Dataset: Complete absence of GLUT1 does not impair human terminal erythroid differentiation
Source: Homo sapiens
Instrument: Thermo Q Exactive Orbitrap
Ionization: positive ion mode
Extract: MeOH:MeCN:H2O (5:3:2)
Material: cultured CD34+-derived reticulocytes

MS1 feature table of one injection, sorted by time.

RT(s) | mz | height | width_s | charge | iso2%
37 | 402.9803 | 1.1e5 | 1 | - | -
37 | 438.0885 | 1.0e5 | 2 | - | -
37 | 511.0955 | 1.0e5 | 2 | - | -
37 | 460.0706 | 1.0e5 | 2 | - | -
37 | 566.8189 | 1.0e5 | 2 | - | -
37 | 195.0796 | 8.8e4 | 3 | - | -
37 | 293.0836 | 7.1e4 | 3 | - | -
38 | 164.0292 | 3.0e5 | 3 | - | -
38 | 304.7421 | 3.0e5 | 2 | - | -
38 | 156.0266 | 3.0e5 | 3 | - | -
38 | 290.7652 | 2.8e5 | 2 | - | -
38 | 156.8774 | 2.7e5 | 3 | - | -
38 | 133.0608 | 2.7e5 | 3 | - | -
38 | 456.9453 | 2.5e5 | 1 | - | -
38 | 381.0785 | 2.4e5 | 2 | - | -
38 | 180.0032 | 2.4e5 | 2 | - | -
38 | 256.8203 | 2.3e5 | 2 | - | -
38 | 214.0059 | 2.2e5 | 3 | - | -
38 | 140.9034 | 2.2e5 | 3 | - | -
38 | 274.7915 | 2.1e5 | 3 | - | -
38 | 506.8645 | 2.0e5 | 2 | - | -
38 | 504.8669 | 2.0e5 | 2 | - | -
38 | 215.9643 | 1.9e5 | 4 | - | -
38 | 74.0972 | 1.9e5 | 2 | - | -
38 | 404.6854 | 1.9e5 | 2 | - | -
38 | 254.8229 | 1.8e5 | 2 | - | -
38 | 200.8588 | 1.8e5 | 2 | - | -
38 | 74.0245 | 1.7e5 | 2 | - | -
38 | 245.9540 | 1.7e5 | 2 | - | -
38 | 221.0420 | 1.7e5 | 3 | - | -
38 | 406.6826 | 1.6e5 | 2 | - | -
38 | 244.7867 | 1.6e5 | 3 | - | -
38 | 429.1381 | 1.5e5 | 3 | - | -
38 | 604.8104 | 1.5e5 | 1 | - | -
38 | 330.7527 | 1.4e5 | 2 | - | -
38 | 420.6591 | 1.4e5 | 2 | - | -
38 | 278.9821 | 1.4e5 | 2 | - | -
38 | 186.8282 | 1.4e5 | 2 | - | -
38 | 306.7394 | 1.4e5 | 3 | - | -
38 | 238.0449 | 1.3e5 | 2 | - | -
38 | 174.8487 | 1.3e5 | 3 | - | -
38 | 328.7558 | 1.3e5 | 2 | - | -
38 | 666.7624 | 1.3e5 | 2 | - | -
38 | 422.6562 | 1.3e5 | 2 | - | -
38 | 664.7649 | 1.2e5 | 1 | - | -
38 | 460.9864 | 1.2e5 | 2 | - | -
38 | 348.7241 | 1.2e5 | 2 | - | -
38 | 624.7779 | 1.2e5 | 2 | - | -
38 | 436.9600 | 1.1e5 | 1 | - | -
38 | 386.1583 | 1.1e5 | 1 | - | -
38 | 231.9383 | 1.1e5 | 3 | - | -
38 | 452.1042 | 1.1e5 | 1 | - | -
38 | 100.9174 | 1.1e5 | 3 | - | -
38 | 408.9522 | 1.1e5 | 2 | - | -
38 | 296.8207 | 1.0e5 | 2 | - | -
38 | 381.0461 | 1.0e5 | 6 | - | -
38 | 303.9123 | 1.0e5 | 2 | - | -
38 | 388.7112 | 1.0e5 | 1 | - | -
38 | 620.7836 | 9.9e4 | 2 | - | -
38 | 562.8253 | 9.8e4 | 2 | - | -
38 | 468.0781 | 9.6e4 | 2 | - | -
38 | 424.6534 | 9.6e4 | 2 | - | -
38 | 408.6796 | 9.6e4 | 1 | - | -
38 | 292.7628 | 9.0e4 | 1 | - | -
38 | 286.7710 | 3.0e5 | 2 | - | -
38 | 229.9799 | 3.0e5 | 2 | - | -
38 | 191.1024 | 3.0e5 | 2 | - | -
38 | 302.7450 | 2.3e5 | 2 | - | -
38 | 238.8624 | 2.1e5 | 4 | - | -
38 | 287.9384 | 2.1e5 | 2 | - | -
38 | 336.9402 | 2.1e5 | 2 | - | -
38 | 346.7268 | 1.9e5 | 2 | - | -
38 | 392.9018 | 1.7e5 | 2 | - | -
38 | 476.9606 | 1.7e5 | 3 | - | -
38 | 394.8989 | 1.7e5 | 2 | - | -
38 | 344.7296 | 1.2e5 | 2 | - | -
38 | 364.6980 | 1.2e5 | 2 | - | -
38 | 679.0818 | 1.1e5 | 2 | - | -
38 | 402.6884 | 1.0e5 | 2 | - | -
38 | 380.9220 | 7.8e4 | 1 | - | -
38 | 213.0842 | 1.2e5 | 2 | - | -
38 | 492.9346 | 9.2e4 | 2 | - | -
38 | 209.9563 | 8.9e4 | 2 | - | -
38 | 369.2491 | 8.9e4 | 2 | - | -
38 | 229.0583 | 6.1e4 | 2 | - | -
39 | 279.0468 | 2.2e5 | 2 | - | -
39 | 195.0028 | 1.8e5 | 8 | - | -
39 | 254.8361 | 1.5e5 | 6 | - | -
39 | 378.9249 | 1.5e5 | 2 | - | -
39 | 178.0707 | 1.3e5 | 3 | - | -
39 | 222.8884 | 1.2e5 | 7 | - | -
39 | 156.0420 | 1.1e5 | 5 | - | -
39 | 69.0343 | 8.1e4 | 2 | - | -
39 | 276.1187 | 7.8e4 | 2 | - | -
39 | 72.0566 | 7.2e4 | 1 | - | -
39 | 392.1566 | 2.1e5 | 2 | - | -
39 | 101.0965 | 1.9e5 | 4 | - | -
39 | 152.0220 | 1.7e5 | 2 | - | -
39 | 216.0143 | 1.5e5 | 8 | - | -
39 | 542.0674 | 1.5e5 | 2 | - | -
39 | 216.8805 | 1.5e5 | 4 | - | -
39 | 434.9761 | 1.5e5 | 3 | - | -
39 | 338.9850 | 1.4e5 | 5 | - | -
39 | 109.0288 | 1.3e5 | 3 | - | -
39 | 325.1125 | 1.0e5 | 1 | - | -
39 | 312.7947 | 1.0e5 | 4 | - | -
39 | 380.9693 | 1.0e5 | 4 | - | -
39 | 274.8387 | 9.7e4 | 4 | - | -
39 | 245.0764 | 9.4e4 | 2 | - | -
39 | 335.0632 | 8.5e4 | 3 | - | -
39 | 249.9986 | 7.8e4 | 2 | - | -
39 | 160.9200 | 5.7e4 | 5 | - | -
39 | 386.0255 | 2.5e5 | 1 | - | -
39 | 80.0502 | 2.1e5 | 2 | - | -
39 | 333.0632 | 2.0e5 | 3 | - | -
39 | 408.0075 | 1.7e5 | 2 | - | -
39 | 73.0656 | 1.7e5 | 4 | - | -
39 | 392.0334 | 1.6e5 | 2 | - | -
39 | 428.0360 | 1.2e5 | 2 | - | -
39 | 200.9065 | 9.3e4 | 5 | - | -
39 | 99.0445 | 8.6e4 | 3 | - | -
39 | 586.1675 | 7.7e4 | 2 | - | -
39 | 189.1232 | 7.6e4 | 1 | - | -
39 | 232.9586 | 7.5e4 | 6 | - | -
39 | 396.9435 | 6.8e4 | 2 | - | -
39 | 225.0158 | 6.5e4 | 4 | - | -
39 | 232.8544 | 6.2e4 | 4 | - | -
40 | 198.0970 | 1.8e5 | 13 | - | -
40 | 136.0617 | 1.5e5 | 3 | - | -
40 | 186.0759 | 9.3e4 | 1 | - | -
40 | 210.9976 | 6.2e4 | 7 | - | -
40 | 231.0973 | 2.7e5 | 1 | - | -
40 | 206.1022 | 2.5e5 | 1 | - | -
40 | 69.0707 | 1.3e5 | 65 | - | -
40 | 137.0808 | 1.3e5 | 2 | - | -
40 | 163.0600 | 1.0e5 | 5 | - | -
40 | 119.0705 | 1.0e5 | 2 | - | -
40 | 88.0222 | 9.6e4 | 2 | - | -
40 | 238.0377 | 8.2e4 | 3 | - | -
40 | 182.0811 | 3.0e5 | 1 | - | -
40 | 584.1444 | 3.0e5 | 1 | - | -
40 | 194.1175 | 3.0e5 | 2 | - | -
40 | 410.1222 | 3.0e5 | 1 | - | -
40 | 178.1224 | 2.9e5 | 1 | - | -
40 | 426.1533 | 2.9e5 | 2 | - | -
40 | 585.3737 | 2.8e5 | 1 | 1 | -
40 | 236.9978 | 2.6e5 | 3 | - | -
40 | 162.0217 | 2.6e5 | 1 | - | -
40 | 248.1490 | 2.5e5 | 1 | - | -
40 | 651.1139 | 2.4e5 | 2 | - | -
40 | 606.1267 | 2.4e5 | 1 | - | -
40 | 360.0829 | 2.3e5 | 1 | - | -
40 | 137.0457 | 2.2e5 | 2 | - | -
40 | 447.9692 | 1.9e5 | 2 | - | -
40 | 657.1220 | 1.8e5 | 1 | - | -
40 | 213.1230 | 1.8e5 | 1 | - | -
40 | 328.0745 | 1.8e5 | 1 | - | -
40 | 192.9870 | 1.8e5 | 8 | - | -
40 | 637.1575 | 1.8e5 | 1 | - | -
40 | 378.1324 | 1.8e5 | 1 | - | -
40 | 224.1279 | 1.8e5 | 3 | - | -
40 | 85.0655 | 1.7e5 | 2 | - | -
40 | 139.0501 | 1.7e5 | 1 | - | -
40 | 174.1488 | 1.6e5 | 1 | - | -
40 | 612.1340 | 1.6e5 | 2 | - | -
40 | 191.0482 | 1.6e5 | 1 | - | -
40 | 136.0756 | 1.6e5 | 1 | - | -
40 | 288.1183 | 1.6e5 | 2 | - | -
40 | 402.1300 | 1.5e5 | 2 | - | -
40 | 434.7795 | 1.5e5 | 1 | - | -
40 | 165.0545 | 1.5e5 | 1 | - | -
40 | 230.9899 | 1.4e5 | 1 | - | -
40 | 155.0814 | 1.4e5 | 2 | - | -
40 | 313.0638 | 1.4e5 | 1 | - | -
40 | 129.0182 | 1.3e5 | 1 | - | -
40 | 492.1249 | 1.3e5 | 1 | - | -
40 | 138.0548 | 1.2e5 | 3 | - | -
40 | 407.9817 | 1.2e5 | 1 | - | -
40 | 431.9948 | 1.2e5 | 1 | - | -
40 | 450.0314 | 1.2e5 | 1 | - | -
40 | 242.1515 | 1.1e5 | 2 | - | -
40 | 388.0222 | 1.1e5 | 5 | - | -
40 | 256.0801 | 1.1e5 | 1 | - | -
40 | 150.0582 | 1.0e5 | 1 | - | -
40 | 650.0910 | 1.0e5 | 1 | - | -
40 | 410.0960 | 8.5e4 | 1 | - | -
40 | 118.1229 | 8.5e4 | 1 | - | -
40 | 194.9665 | 8.4e4 | 3 | - | -
40 | 230.1518 | 6.6e4 | 1 | - | -
40 | 201.0156 | 6.5e4 | 4 | - | -
41 | 252.9717 | 2.4e5 | 3 | - | -
41 | 628.1086 | 1.5e5 | 2 | - | -
41 | 140.0106 | 1.5e5 | 5 | - | -
41 | 582.1563 | 1.5e5 | 1 | - | -
41 | 349.0547 | 1.4e5 | 2 | - | -
41 | 113.0001 | 1.4e5 | 6 | - | -
41 | 403.9961 | 1.3e5 | 3 | - | -
41 | 487.9870 | 1.1e5 | 2 | - | -
41 | 449.9654 | 1.1e5 | 1 | - | -
41 | 108.0811 | 1.0e5 | 1 | - | -
